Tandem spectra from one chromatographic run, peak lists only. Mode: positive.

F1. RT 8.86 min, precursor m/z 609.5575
mass_to_charge = [371.3281, 385.3393, 147.1134, 308.2966, 130.0855, 372.3270, 129.1019, 322.3092, 323.3145, 309.2993, 386.3510, 591.5441, 223.2072, 325.3189, 607.4294, 368.3167, 148.1185, 294.2751, 387.3478, 353.3155, 335.1857, 241.0536]
rel = [100, 70, 54, 48, 35, 29, 24, 19, 13, 12, 11, 9, 8, 7, 7, 6, 6, 5, 5, 5, 5, 5]

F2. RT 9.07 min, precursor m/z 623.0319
mass_to_charge = [540.0063, 623.0326, 477.9884, 558.0156, 475.9935, 393.9704, 455.9876, 413.9767, 415.9722, 331.9547, 541.0099, 351.9596, 289.9427, 457.9821, 353.9554, 373.9633, 478.9866, 333.9501, 559.0209, 291.9395, 269.9359, 395.9666]
rel = [100, 92, 38, 30, 22, 20, 20, 14, 13, 11, 10, 8, 6, 6, 5, 4, 4, 4, 4, 4, 3, 3]

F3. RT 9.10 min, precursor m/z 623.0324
mass_to_charge = [540.0056, 623.0317, 477.9893, 558.0165, 393.9699, 475.9928, 455.9869, 413.9768, 415.9735, 331.9528, 541.0074, 351.9594, 289.9426, 457.9825, 478.9870, 287.9494, 353.9543, 373.9631, 291.9377, 329.9583, 333.9495, 391.9719]
rel = [100, 99, 34, 32, 22, 22, 20, 15, 13, 10, 10, 8, 7, 6, 5, 5, 5, 4, 4, 4, 4, 4]

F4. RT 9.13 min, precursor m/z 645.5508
mass_to_charge = [645.5504, 407.3217, 362.3172, 361.3121, 163.0699, 284.2650, 121.1041, 363.3105, 525.3672, 151.0779]
rel = [100, 17, 14, 12, 6, 6, 4, 4, 4, 4]

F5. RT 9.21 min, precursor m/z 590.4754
mass_to_charge = [590.4760, 348.2485, 310.3077, 349.2481, 334.2445, 363.1772, 167.0857, 587.5404, 297.1131, 227.1183, 347.2622, 177.0532, 587.4971, 489.3932]
rel = [100, 19, 10, 7, 6, 4, 4, 4, 4, 4, 4, 3, 3, 3]

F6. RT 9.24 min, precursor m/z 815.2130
mass_to_charge = [299.0598, 239.0951, 355.0728, 167.0547, 356.0708, 359.0310, 300.0618, 285.0100, 225.0403, 184.0746, 357.0660, 415.0368, 373.0746, 344.9771, 360.0273, 418.9958, 240.0933, 301.0645, 221.0844, 281.0538, 149.0463, 303.0182]
rel = [100, 100, 85, 68, 52, 43, 29, 27, 26, 26, 24, 21, 19, 17, 13, 13, 12, 11, 11, 11, 11, 11]

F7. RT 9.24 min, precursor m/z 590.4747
mass_to_charge = [590.4728, 310.3112, 348.2549, 588.5490, 587.5571, 327.3458, 309.3289, 163.0385, 334.2379, 533.4468, 219.1428, 588.4828, 205.0814, 366.2578]
rel = [100, 13, 10, 7, 6, 6, 5, 5, 5, 5, 4, 4, 4, 4]

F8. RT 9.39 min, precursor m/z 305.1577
mass_to_charge = [305.1575, 193.0151, 227.1858, 254.9060, 219.1270, 146.0607]
rel = [100, 11, 9, 7, 6, 6]

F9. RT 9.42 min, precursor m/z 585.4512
mass_to_charge = [585.4481, 583.4926, 558.0162, 177.1285, 583.4329, 333.1576, 308.2956, 121.1022, 393.9723, 111.1201, 475.9990, 559.0132, 474.3024, 567.5577, 326.2776, 311.3282, 299.3098, 297.2785, 464.9313, 310.3173, 325.3269, 114.0938]
rel = [100, 34, 28, 11, 10, 9, 8, 8, 7, 6, 6, 6, 6, 6, 6, 5, 5, 5, 5, 5, 5, 5]

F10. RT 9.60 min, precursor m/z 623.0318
mass_to_charge = [623.0320, 540.0056, 477.9900, 558.0180, 393.9712, 475.9937, 455.9864, 415.9728, 413.9774, 331.9548, 541.0095, 351.9598, 289.9422, 457.9843, 353.9571, 478.9890, 373.9651, 333.9497, 395.9702, 287.9496]
rel = [100, 98, 35, 33, 24, 21, 20, 15, 12, 11, 10, 8, 7, 6, 5, 5, 4, 4, 4, 4]

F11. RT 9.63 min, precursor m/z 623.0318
mass_to_charge = [540.0065, 623.0332, 477.9899, 558.0182, 393.9706, 475.9952, 455.9890, 413.9786, 541.0087, 331.9534, 415.9718, 351.9590, 457.9823, 289.9446, 353.9564, 478.9890, 559.0190, 287.9478, 329.9583, 290.9258, 333.9513, 291.9388]
rel = [100, 91, 37, 32, 23, 21, 19, 15, 13, 13, 12, 8, 7, 7, 6, 5, 5, 4, 4, 4, 4, 4]

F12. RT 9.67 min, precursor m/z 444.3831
mass_to_charge = [444.3827, 149.0209, 177.0812, 123.1169, 262.1805]
rel = [100, 5, 5, 5, 5]

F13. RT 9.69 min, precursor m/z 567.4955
mass_to_charge = [567.4965, 310.3102, 282.2808, 281.2968, 327.3418, 311.3098, 283.2849, 299.3083, 285.2882, 309.3284, 312.3232, 300.3143, 101.0626, 548.5287, 124.9970, 549.5361]
rel = [100, 50, 41, 15, 14, 10, 10, 7, 4, 4, 4, 4, 4, 3, 3, 3]

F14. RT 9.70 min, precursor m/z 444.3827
mass_to_charge = [444.3858, 220.1293, 178.0913, 151.1013, 192.0969]
rel = [100, 8, 7, 5, 5]

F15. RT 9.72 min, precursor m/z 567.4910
mass_to_charge = [567.4966, 310.3095, 282.2791, 311.3095, 299.3059, 283.2802, 309.3239, 284.2845, 401.1685, 328.3309, 528.4008, 327.3428, 109.1031, 95.0887, 310.3526, 565.4650]
rel = [100, 42, 36, 19, 16, 14, 5, 5, 3, 3, 3, 3, 3, 3, 3, 3]

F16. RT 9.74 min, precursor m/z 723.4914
mass_to_charge = [551.3278, 607.3903, 495.2653, 663.4535, 685.4349, 552.3311, 608.3942, 496.2693, 664.4560, 439.2040, 686.4371, 553.3345, 609.3976, 665.4595, 497.2718, 440.2051, 383.1402]
rel = [100, 83, 81, 47, 44, 38, 36, 30, 21, 13, 12, 7, 6, 5, 4, 4, 2]

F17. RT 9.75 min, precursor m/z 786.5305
mass_to_charge = [124.0870, 607.3893, 495.2656, 551.3302, 663.4524, 552.3336, 125.0832, 608.3932, 496.2708, 664.4534, 439.2072, 609.4038, 123.0917, 553.3334, 665.4628, 497.2785]
rel = [100, 52, 48, 46, 24, 19, 19, 18, 17, 14, 6, 4, 4, 4, 4, 3]

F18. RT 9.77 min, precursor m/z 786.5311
mass_to_charge = [124.0873, 551.3295, 495.2653, 607.3925, 663.4529, 552.3309, 608.3938, 496.2674, 125.0849, 664.4542, 439.2018, 123.0920, 665.4637, 609.3956, 497.2703, 440.2058, 553.3365]
rel = [100, 54, 49, 45, 28, 20, 19, 13, 12, 9, 9, 6, 5, 4, 3, 3, 2]

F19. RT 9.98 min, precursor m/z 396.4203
mass_to_charge = [396.4196, 116.9715, 239.1900, 339.0983, 115.9669, 156.0428, 296.1259]
rel = [100, 9, 6, 5, 5, 5, 5]

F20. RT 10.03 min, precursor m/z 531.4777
mass_to_charge = [107.0501, 149.0601, 163.1108, 203.1431, 147.0778, 108.0540, 189.0902, 219.1770, 205.1208, 121.0645, 232.1812, 167.0712, 207.1016, 190.0910, 516.4468, 204.1439, 515.4681, 220.1696, 150.0664, 164.1050, 233.1843]
rel = [100, 67, 26, 8, 7, 6, 4, 4, 4, 4, 4, 4, 4, 3, 3, 3, 3, 3, 3, 3, 3]

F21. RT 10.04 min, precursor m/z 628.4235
mass_to_charge = [572.3712, 574.3683, 573.3727, 588.4023, 530.3228, 587.4004, 571.3699, 625.5358, 311.0773, 585.3771, 251.0628, 277.0760, 607.3945, 529.3158, 313.0770, 626.5414, 291.0906, 543.3331, 459.2426, 249.0770, 590.4147, 576.3586]
rel = [100, 73, 33, 32, 31, 30, 23, 22, 21, 18, 18, 16, 14, 13, 13, 13, 13, 12, 12, 12, 11, 11]

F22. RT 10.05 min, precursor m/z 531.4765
mass_to_charge = [107.0501, 163.1118, 149.0583, 147.0821, 515.4470, 219.1801, 167.0701, 164.1150, 108.0541, 203.1442, 150.0591, 363.1761, 191.1142, 263.1552, 529.4087, 329.1342, 205.1223, 516.4698, 133.0738, 179.1087, 273.0676, 529.4637]
rel = [100, 34, 30, 14, 12, 11, 7, 7, 5, 5, 5, 5, 5, 5, 5, 4, 4, 4, 4, 4, 4, 4]

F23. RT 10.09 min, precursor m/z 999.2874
mass_to_charge = [355.0696, 299.0631, 371.0989, 359.0294, 429.0890, 356.0654, 430.0844, 373.0828, 223.0635, 285.0119, 225.0451, 357.0700, 167.0526, 361.0276, 445.1128, 360.0295, 372.0981, 431.0886, 415.0408, 239.0970, 303.0258, 281.0541]
rel = [100, 64, 49, 37, 36, 31, 24, 24, 23, 22, 22, 19, 18, 17, 17, 16, 15, 15, 13, 13, 12, 11]

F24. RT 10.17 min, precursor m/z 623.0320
mass_to_charge = [540.0059, 623.0334, 477.9891, 558.0167, 475.9930, 455.9872, 393.9706, 415.9739, 413.9760, 541.0081, 331.9534, 351.9603, 289.9441, 457.9805, 478.9883, 349.9615, 373.9611, 395.9679, 269.9349, 267.9421, 353.9536]
rel = [100, 94, 36, 30, 19, 18, 18, 14, 11, 11, 11, 8, 6, 6, 5, 4, 4, 4, 4, 4, 4]

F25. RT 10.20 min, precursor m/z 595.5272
mass_to_charge = [595.5273, 310.3135, 576.5764, 593.4977, 327.3358, 593.5341]
rel = [100, 22, 10, 8, 7, 6]

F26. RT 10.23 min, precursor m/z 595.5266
mass_to_charge = [595.5197, 310.3085, 593.5117, 309.3280, 337.3229, 376.2013, 327.3370, 121.1001, 328.3425]
rel = [100, 20, 11, 9, 7, 6, 6, 6, 6]

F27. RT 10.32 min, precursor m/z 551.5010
mass_to_charge = [551.4973, 282.2737, 298.3457, 225.0408, 133.9780, 264.2754, 325.3125, 107.0888, 385.7388, 184.0953, 195.0916]
rel = [100, 13, 7, 6, 5, 5, 4, 4, 4, 4, 4]

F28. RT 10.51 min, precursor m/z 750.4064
mass_to_charge = [709.3785, 711.3784, 710.3848, 712.3832, 693.3400, 750.4089]
rel = [100, 59, 35, 14, 3, 3]

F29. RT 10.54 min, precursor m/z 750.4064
mass_to_charge = [709.3795, 711.3786, 710.3818, 712.3813, 750.4005, 693.3478, 695.3534]
rel = [100, 53, 52, 16, 3, 3, 2]

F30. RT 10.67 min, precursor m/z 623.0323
mass_to_charge = [623.0322, 540.0053, 558.0164, 477.9903, 475.9935, 455.9886, 541.0083, 393.9703, 415.9738, 621.4142, 331.9554, 413.9836, 351.9617, 289.9443, 379.1890, 395.9644, 333.9504, 478.9913, 247.9359, 291.9348, 391.9712, 125.9932]
rel = [100, 75, 34, 31, 25, 18, 14, 14, 12, 12, 11, 10, 9, 7, 6, 6, 6, 6, 5, 5, 5, 5]

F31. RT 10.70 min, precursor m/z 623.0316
mass_to_charge = [540.0065, 623.0314, 477.9871, 558.0172, 621.4105, 475.9952, 393.9674, 413.9785, 455.9843, 541.0070, 331.9495, 287.9457, 351.9564, 415.9742, 289.9451, 353.9547, 329.9597, 394.9731, 379.1928, 333.9522, 476.9883, 268.9832]
rel = [100, 88, 32, 30, 18, 16, 15, 12, 11, 9, 9, 7, 7, 7, 6, 5, 5, 5, 4, 4, 4, 4]

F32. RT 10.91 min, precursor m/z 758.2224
mass_to_charge = [299.0616, 167.0549, 239.0951, 359.0293, 415.0350, 225.0432, 355.0681, 300.0621, 429.0865, 281.0481, 149.0464, 344.9780, 360.0284, 361.0306, 416.0349, 356.0710, 503.1063, 282.0500, 345.9785, 504.1082, 430.1016, 240.1017]
rel = [100, 44, 44, 36, 30, 29, 27, 27, 22, 13, 12, 12, 12, 11, 11, 10, 10, 10, 9, 7, 6, 6]

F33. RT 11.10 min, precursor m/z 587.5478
mass_to_charge = [587.5493, 115.9612, 133.9758, 111.0835, 104.9960, 313.1599, 585.5629, 297.9870, 213.0095, 240.9259]
rel = [100, 5, 5, 5, 4, 4, 4, 4, 4, 4]

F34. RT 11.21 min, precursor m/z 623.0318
mass_to_charge = [540.0096, 623.0326, 477.9909, 558.0150, 621.4175, 413.9784, 393.9770, 455.9902, 475.9902, 331.9534, 541.0185, 415.9745, 351.9568, 457.9873, 395.9634, 329.9475, 349.9732, 353.9549, 292.9280, 291.9510, 333.9461, 416.9725]
rel = [100, 65, 32, 26, 24, 19, 18, 17, 14, 12, 11, 10, 8, 8, 7, 6, 6, 6, 5, 5, 5, 5]

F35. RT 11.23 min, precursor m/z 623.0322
mass_to_charge = [540.0043, 623.0341, 558.0145, 475.9904, 477.9918, 393.9726, 413.9729, 541.0089, 415.9671, 621.4240, 455.9923, 351.9621, 331.9476, 289.9468, 329.9559, 269.9339, 395.9634, 391.9733, 396.9499, 353.9591, 457.9872, 375.9602]
rel = [100, 91, 39, 37, 33, 23, 21, 20, 16, 14, 14, 12, 11, 10, 7, 7, 7, 7, 6, 6, 6, 5]

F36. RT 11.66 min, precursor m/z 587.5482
mass_to_charge = [587.5503, 585.5315, 287.0644, 115.9644, 175.0368, 147.0035, 226.9534]
rel = [100, 8, 7, 6, 5, 4, 4]

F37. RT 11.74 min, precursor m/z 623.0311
mass_to_charge = [540.0071, 623.0347, 558.0192, 455.9833, 477.9831, 393.9704, 621.4135, 475.9943, 415.9768, 329.9543, 413.9784, 331.9557, 541.0108, 395.9722, 478.9759, 289.9516, 559.0340, 158.9678, 351.0199, 619.4405, 226.9747, 188.0118]
rel = [100, 93, 29, 23, 22, 20, 19, 18, 18, 15, 13, 12, 11, 11, 8, 8, 7, 7, 6, 6, 6, 6]

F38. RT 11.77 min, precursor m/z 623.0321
mass_to_charge = [623.0346, 540.0049, 558.0150, 477.9911, 476.0001, 455.9901, 415.9728, 331.9512, 621.4173, 413.9796, 291.9404, 541.0167, 393.9748, 395.9660, 290.0069, 620.3998, 290.9242, 373.9747, 353.9632, 351.9586, 269.9432, 349.9623]
rel = [100, 81, 36, 33, 24, 23, 15, 14, 13, 12, 12, 12, 12, 9, 7, 7, 7, 7, 7, 7, 7, 7]

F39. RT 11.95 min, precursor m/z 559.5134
mass_to_charge = [559.5182, 284.9697, 213.0184, 289.0731, 338.1661, 474.9933, 275.1561, 557.4269]
rel = [100, 7, 6, 5, 5, 5, 5, 5]

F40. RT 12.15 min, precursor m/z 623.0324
mass_to_charge = [540.0064, 623.0334, 477.9889, 558.0178, 393.9709, 475.9966, 415.9757, 455.9890, 413.9745, 331.9511, 541.0114, 289.9486, 353.9566, 351.9588, 457.9846, 478.9911, 373.9645, 125.9922, 391.9812, 287.9500, 621.4141, 292.9316]
rel = [100, 91, 55, 32, 28, 21, 19, 19, 15, 12, 9, 8, 7, 7, 7, 7, 6, 6, 6, 6, 5, 5]

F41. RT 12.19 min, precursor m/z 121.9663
mass_to_charge = [107.0600, 107.0750, 121.9658, 105.0665, 95.0679, 105.9535]
rel = [100, 81, 51, 44, 35, 31]

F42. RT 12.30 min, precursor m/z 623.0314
mass_to_charge = [623.0316, 540.0060, 477.9899, 558.0177, 475.9904, 393.9717, 455.9886, 541.0073, 331.9528, 413.9794, 415.9713, 457.9830, 351.9586, 353.9542, 289.9433, 245.9399, 333.9490, 290.9294, 269.9331, 416.9627, 559.0180, 291.9380]
rel = [100, 91, 37, 27, 26, 19, 16, 14, 13, 10, 10, 7, 7, 5, 5, 5, 5, 5, 5, 4, 4, 4]

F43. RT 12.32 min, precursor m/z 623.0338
mass_to_charge = [540.0056, 623.0320, 558.0149, 477.9897, 393.9704, 475.9918, 455.9874, 415.9723, 413.9762, 541.0056, 351.9584, 331.9540, 289.9426, 291.9382, 457.9826, 353.9552, 395.9664, 333.9477, 559.0219, 391.9761, 478.9873, 290.9279]
rel = [100, 99, 37, 35, 24, 20, 19, 15, 13, 11, 9, 8, 8, 6, 6, 6, 6, 5, 5, 5, 5, 5]

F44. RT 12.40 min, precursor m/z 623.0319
mass_to_charge = [623.0326, 540.0057, 477.9885, 558.0170, 475.9944, 393.9691, 455.9877, 415.9724, 413.9781, 331.9533, 541.0078, 351.9618, 289.9435, 478.9900, 291.9389, 353.9551, 395.9661, 559.0186, 373.9638, 290.9268, 457.9821]
rel = [100, 91, 31, 31, 18, 18, 17, 13, 12, 11, 11, 7, 7, 5, 4, 4, 4, 4, 4, 4, 4]

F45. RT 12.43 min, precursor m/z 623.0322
mass_to_charge = [540.0061, 623.0320, 477.9902, 558.0175, 393.9700, 475.9955, 455.9868, 415.9728, 413.9773, 331.9536, 541.0090, 351.9598, 457.9859, 478.9867, 269.9383, 289.9430, 353.9565, 287.9478, 395.9705, 290.9295, 559.0190, 245.9368]
rel = [100, 100, 35, 34, 22, 21, 21, 14, 13, 11, 11, 7, 7, 5, 4, 4, 4, 4, 4, 4, 4, 4]

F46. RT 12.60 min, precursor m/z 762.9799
mass_to_charge = [695.9779, 739.9644, 721.9559, 677.9612, 602.0206, 540.0028, 678.9686, 696.9779, 693.9552, 622.0273, 705.9830, 582.0203, 722.9575, 740.9706, 675.9646, 502.0173, 626.9026, 713.9719, 541.0114, 551.6061, 676.9551, 307.0271]
rel = [100, 58, 57, 48, 38, 36, 22, 20, 17, 13, 12, 12, 11, 10, 10, 9, 9, 8, 8, 7, 7, 6]

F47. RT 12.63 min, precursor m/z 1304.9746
mass_to_charge = [701.9595, 703.9594, 1304.9700, 622.0239, 683.9509, 702.9603, 711.9570, 724.9852, 623.0392, 266.9098, 686.9542, 1031.8643, 282.8830, 1185.9910, 726.9989, 935.2272, 721.9503, 319.9316, 701.6046, 1131.9504, 321.9183, 706.9730]
rel = [100, 45, 19, 13, 12, 11, 9, 9, 5, 5, 4, 4, 3, 3, 3, 3, 3, 3, 3, 3, 3, 3]

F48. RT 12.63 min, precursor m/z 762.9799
mass_to_charge = [695.9761, 721.9576, 739.9600, 677.9673, 602.0283, 540.0049, 696.9713, 622.0273, 740.9624, 693.9649, 705.9813, 318.8008, 564.0262, 678.9752, 697.9770, 723.9547, 675.9804, 282.8803, 532.7923, 603.0172, 722.9419, 711.9896]
rel = [100, 62, 59, 54, 40, 25, 18, 15, 14, 12, 11, 10, 10, 9, 9, 9, 9, 8, 8, 8, 7, 7]

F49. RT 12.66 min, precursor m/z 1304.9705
mass_to_charge = [701.9598, 703.9585, 702.9663, 683.9643, 622.0306, 705.9734, 724.9769, 851.9136, 685.9459, 711.9617, 704.9468, 727.9893, 296.9002, 726.9848, 282.8796, 230.8927, 784.0218, 398.8742, 686.9541, 150.9557, 846.1199, 713.9384]
rel = [100, 43, 20, 17, 15, 13, 8, 7, 6, 6, 6, 4, 4, 4, 3, 3, 3, 3, 3, 3, 3, 3]

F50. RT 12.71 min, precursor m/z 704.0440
mass_to_charge = [644.0101, 602.0244, 645.0176, 622.0320, 236.0123, 598.6995, 261.9290, 254.9239, 450.8415, 651.9857, 492.3330, 427.1831, 468.7951]
rel = [100, 15, 10, 9, 6, 5, 5, 5, 5, 5, 5, 5, 5]

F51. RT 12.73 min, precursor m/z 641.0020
mass_to_charge = [602.0225, 603.0227, 250.9398, 478.2142, 177.9777, 622.0245, 513.0713, 268.9596, 403.7384, 419.9121, 568.8366, 160.0207, 530.8000, 585.0466, 509.1659]
rel = [100, 19, 18, 12, 11, 10, 9, 9, 8, 8, 8, 8, 7, 7, 7]

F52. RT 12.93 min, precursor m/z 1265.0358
mass_to_charge = [644.0101, 645.0147, 622.0269, 623.0336, 624.0323, 646.0300, 820.1422, 705.9647, 886.8070]
rel = [100, 20, 14, 6, 5, 4, 3, 3, 3]

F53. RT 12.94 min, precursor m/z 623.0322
mass_to_charge = [540.0059, 623.0318, 477.9886, 558.0165, 475.9940, 393.9696, 455.9868, 415.9728, 413.9775, 541.0086, 331.9539, 351.9595, 289.9419, 457.9834, 353.9564, 287.9479, 395.9670, 478.9845, 373.9661, 290.9282, 559.0216]
rel = [100, 96, 39, 32, 23, 20, 18, 14, 12, 11, 11, 9, 6, 5, 5, 5, 4, 4, 4, 4, 4]

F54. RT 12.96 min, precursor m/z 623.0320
mass_to_charge = [623.0317, 540.0058, 477.9893, 558.0168, 393.9705, 475.9927, 455.9873, 415.9740, 413.9756, 541.0080, 331.9547, 351.9607, 289.9425, 457.9845, 478.9892, 353.9553, 290.9291, 287.9490, 395.9662]
rel = [100, 95, 34, 33, 21, 19, 19, 15, 14, 10, 10, 9, 6, 6, 5, 5, 4, 4, 4]

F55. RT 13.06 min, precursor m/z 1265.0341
mass_to_charge = [644.0089, 622.0270, 645.0127, 646.0162, 623.0190]
rel = [100, 14, 13, 4, 4]

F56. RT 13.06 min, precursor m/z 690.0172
mass_to_charge = [602.0208, 540.0079, 541.0102, 648.9894, 622.0317, 519.9977, 477.9931, 582.0184, 603.0288, 455.9805, 649.9848, 649.4838, 518.0023, 604.0273, 638.9911, 393.9828, 578.6021, 639.9794, 655.9457, 650.4918, 583.0294, 657.9816]
rel = [100, 84, 24, 20, 17, 16, 16, 15, 15, 14, 11, 10, 8, 8, 7, 7, 6, 6, 6, 6, 6, 6]

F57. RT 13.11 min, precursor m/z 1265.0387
mass_to_charge = [644.0083, 645.0195, 622.0256, 646.0013]
rel = [100, 25, 17, 5]

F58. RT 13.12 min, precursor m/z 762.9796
mass_to_charge = [695.9728, 677.9642, 602.0242, 540.0087, 721.9576, 739.9597, 678.9641, 622.0303, 564.0244, 711.9709, 740.9611, 455.9916, 723.9521, 718.9855, 393.9684, 501.9982, 477.9931, 582.0132, 417.9837, 562.0129, 520.0087, 567.9268]
rel = [100, 91, 55, 41, 38, 36, 15, 14, 12, 12, 10, 10, 9, 9, 9, 9, 9, 8, 7, 7, 7, 7]

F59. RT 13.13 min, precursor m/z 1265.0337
mass_to_charge = [644.0102, 645.0145, 622.0288, 613.8531, 706.6422, 644.7089, 613.4020]
rel = [100, 14, 12, 4, 4, 3, 3]

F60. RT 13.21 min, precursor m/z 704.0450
mass_to_charge = [644.0103, 602.0280, 622.0355, 645.0027, 582.0267, 133.9709, 228.9726, 174.9750, 441.1724, 286.9352]
rel = [100, 15, 14, 14, 5, 5, 4, 4, 4, 4]

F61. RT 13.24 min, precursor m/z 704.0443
mass_to_charge = [644.0139, 602.0186, 685.9694, 645.0140, 623.0443, 582.0242, 622.0314, 603.0276, 646.0202, 528.7751, 618.0058]
rel = [100, 17, 12, 12, 7, 5, 4, 4, 4, 4, 4]

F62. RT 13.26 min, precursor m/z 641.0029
mass_to_charge = [602.0309, 603.0256, 640.9954, 168.0038]
rel = [100, 28, 26, 15]

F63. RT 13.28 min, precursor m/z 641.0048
mass_to_charge = [602.0187, 603.0328]
rel = [100, 8]

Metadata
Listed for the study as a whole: Alouatta sara, Amazona leucocephala, apteryx mantelli, Arapaima gigas
Acquired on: maXis
Extract: methanol (100%)
Material: feces
Order: apterygiformes
Method: positive ESI, C18, maXis qTOF
Study: BileAcid - AnimalExtracts 88 positive
Repository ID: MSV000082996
